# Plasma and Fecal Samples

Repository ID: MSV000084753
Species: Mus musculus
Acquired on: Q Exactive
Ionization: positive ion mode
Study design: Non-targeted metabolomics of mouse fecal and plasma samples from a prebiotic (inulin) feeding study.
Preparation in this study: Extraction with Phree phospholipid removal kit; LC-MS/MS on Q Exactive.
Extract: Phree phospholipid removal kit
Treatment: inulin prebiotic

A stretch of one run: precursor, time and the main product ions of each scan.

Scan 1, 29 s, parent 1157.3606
minor (≤ 5 %): 85.029,117.116,125.947,266.292,448.517,502.263,580.080,829.501,1084.996
moderate (5–30 %): 833.251,1157.350
major (> 30 %): 185.042,347.095,509.149,671.201

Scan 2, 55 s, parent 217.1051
minor (≤ 5 %): 90.977,100.991,136.904,155.071
moderate (5–30 %): 80.949
major (> 30 %): 217.105

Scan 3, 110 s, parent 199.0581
minor (≤ 5 %): 81.034,111.080,111.969,116.052,129.067,184.918
moderate (5–30 %): 79.055,85.029,93.071,95.050,106.066,107.086,121.101,129.979,135.081,139.076,153.091,153.103,157.974,175.998,181.085
major (> 30 %): 199.058

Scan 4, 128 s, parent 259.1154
minor (≤ 5 %): 113.117,198.001,241.870
moderate (5–30 %): 153.027,171.037,178.147,227.053
major (> 30 %): 259.115

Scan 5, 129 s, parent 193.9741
minor (≤ 5 %): 82.934,87.093,98.060,129.979,130.017,138.057,148.075,152.949,176.070,179.019
moderate (5–30 %): 108.961,111.969,135.044,141.970,142.978,151.012,169.022,170.959,170.973,181.034
major (> 30 %): 153.027,171.038

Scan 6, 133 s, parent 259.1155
minor (≤ 5 %): 152.954,153.027,171.037,225.113,240.164
moderate (5–30 %): 178.147
major (> 30 %): 259.115

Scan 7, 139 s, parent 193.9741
minor (≤ 5 %): 82.934,87.092,111.092,125.108,129.979,130.017,136.995,147.957,148.075,152.949,162.092,166.086,170.959,176.071
moderate (5–30 %): 108.962,111.969,135.044,141.970,142.978,151.012,169.022,170.973,181.033
major (> 30 %): 126.115,153.027,171.038

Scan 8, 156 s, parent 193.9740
minor (≤ 5 %): 82.934,110.061,111.092,125.108,129.979,130.017,148.076,148.112,151.996,155.007,166.086,179.018
moderate (5–30 %): 87.092,108.961,111.969,135.044,141.971,142.978,151.012,152.948,169.022,170.959,170.973,181.033
major (> 30 %): 126.115,153.027,171.038

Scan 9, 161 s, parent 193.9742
minor (≤ 5 %): 82.934,98.061,107.960,129.979,148.112,154.012,155.006,166.086
moderate (5–30 %): 87.092,108.961,111.969,126.115,130.017,135.044,141.971,142.978,151.012,152.948,169.022,170.959,170.973,181.034
major (> 30 %): 153.027,171.038

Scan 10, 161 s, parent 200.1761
minor (≤ 5 %): 89.941,117.935,128.108,155.118,194.992
moderate (5–30 %): 88.969,90.948,90.977,107.951,114.972,125.961,153.956,176.971,176.984
major (> 30 %): 128.951,135.946,146.961,158.961

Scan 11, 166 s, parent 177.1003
minor (≤ 5 %): 89.039,91.055,103.943,106.979,114.972,117.935,136.075,148.977,149.012
moderate (5–30 %): 88.969,90.948,107.951,117.034,125.961,149.023,149.059,154.011,158.961,160.076
major (> 30 %): 128.951,135.946,145.029,146.961,150.089,153.956,177.101

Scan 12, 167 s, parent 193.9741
minor (≤ 5 %): 82.934,98.061,129.979,130.017,151.995,152.950,155.006,156.957,167.007
moderate (5–30 %): 87.092,108.962,111.969,126.115,135.044,141.971,142.978,151.012,169.023,170.959,170.973,181.033
major (> 30 %): 153.027,171.038

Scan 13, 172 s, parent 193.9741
minor (≤ 5 %): 82.934,87.092,98.060,107.960,125.965,126.115,147.957,166.086
moderate (5–30 %): 108.961,111.969,129.979,130.017,135.045,141.971,142.978,151.012,152.948,169.022,170.959,170.973,181.034
major (> 30 %): 153.028,171.038

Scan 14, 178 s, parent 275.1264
minor (≤ 5 %): 100.873
moderate (5–30 %): 84.960,210.951,228.962
major (> 30 %): 275.127

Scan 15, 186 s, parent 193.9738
minor (≤ 5 %): 98.061,107.960,118.955,121.898,130.017,136.996,147.957,148.113,155.975,156.958,166.087
moderate (5–30 %): 82.934,87.092,108.962,111.969,129.979,135.045,141.971,142.978,151.012,152.949,169.022,170.958,170.973,181.033
major (> 30 %): 153.027,171.038

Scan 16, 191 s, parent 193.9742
minor (≤ 5 %): 82.934,87.093,101.061,107.961,120.082,126.116,136.145,148.113,176.071
moderate (5–30 %): 108.961,111.969,129.979,130.018,135.044,141.971,142.979,151.012,152.950,169.023,170.959,170.974,181.034
major (> 30 %): 153.028,171.038

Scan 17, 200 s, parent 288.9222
major (> 30 %): 90.977,220.935

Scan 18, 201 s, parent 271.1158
minor (≤ 5 %): 125.080,145.093,154.089,224.939
moderate (5–30 %): 123.042,125.021,137.058,206.929
major (> 30 %): 135.003,197.078,271.115

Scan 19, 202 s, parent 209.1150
minor (≤ 5 %): 103.974,120.981,149.096,151.073,162.007,167.990,181.096
moderate (5–30 %): 85.964,102.971,125.986,126.990,143.997,145.001
major (> 30 %): 84.960,209.115

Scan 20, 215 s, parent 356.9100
major (> 30 %): 90.977,220.935,288.922

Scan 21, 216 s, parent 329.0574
minor (≤ 5 %): 208.883,226.894,282.884,286.015,304.027
moderate (5–30 %): 91.055,264.872,329.057
major (> 30 %): 288.031,306.041

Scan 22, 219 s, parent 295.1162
minor (≤ 5 %): 80.949,81.070,97.102,109.102,143.094,200.053,202.108,237.111,243.088,245.226,249.111,277.105
moderate (5–30 %): 207.099,226.951
major (> 30 %): 90.977,158.964,295.116

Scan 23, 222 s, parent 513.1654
minor (≤ 5 %): 134.997,143.002,189.008,401.129
moderate (5–30 %): 110.976,116.986,128.986,144.981,158.997,162.991,170.997,177.007,201.007,261.117,279.127,287.095,329.107,341.128,347.116,449.148
major (> 30 %): 98.976,219.018,237.028,305.106,323.117,467.159,485.170,513.164

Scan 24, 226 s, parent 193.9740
minor (≤ 5 %): 98.061,102.023,107.049,118.955,148.113,151.997,155.007,166.087,179.019
moderate (5–30 %): 87.093,107.961,108.962,129.979,130.018,135.044,141.970,142.979,151.012,152.949,169.022,170.959,170.974,181.034
major (> 30 %): 111.969,153.028,171.038

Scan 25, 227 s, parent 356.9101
major (> 30 %): 90.977,220.935,288.922

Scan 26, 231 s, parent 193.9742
minor (≤ 5 %): 106.065,107.960,112.007,134.105,148.112,151.996,155.006,156.958,179.018,181.033
moderate (5–30 %): 82.934,87.092,108.961,129.979,130.017,135.044,141.971,142.979,151.011,152.947,169.022,170.959,170.973,176.144
major (> 30 %): 111.969,153.027,171.038

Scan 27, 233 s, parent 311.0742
minor (≤ 5 %): 84.960,90.977,123.042,175.035,190.916,236.920,237.110,246.905,253.142,264.916,274.789,306.724
major (> 30 %): 311.074

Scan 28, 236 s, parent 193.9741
minor (≤ 5 %): 98.060,107.960,125.964,126.115,147.957,154.937,156.958,179.017
moderate (5–30 %): 82.934,87.092,108.962,129.979,130.017,135.044,141.970,142.979,151.012,152.949,169.022,170.959,170.973,181.034
major (> 30 %): 111.969,153.027,171.038

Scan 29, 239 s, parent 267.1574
minor (≤ 5 %): 90.977,98.985,127.037,159.969,226.069,231.137
moderate (5–30 %): 163.073,169.047
major (> 30 %): 267.157

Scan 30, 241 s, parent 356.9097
major (> 30 %): 90.977,220.935,288.922
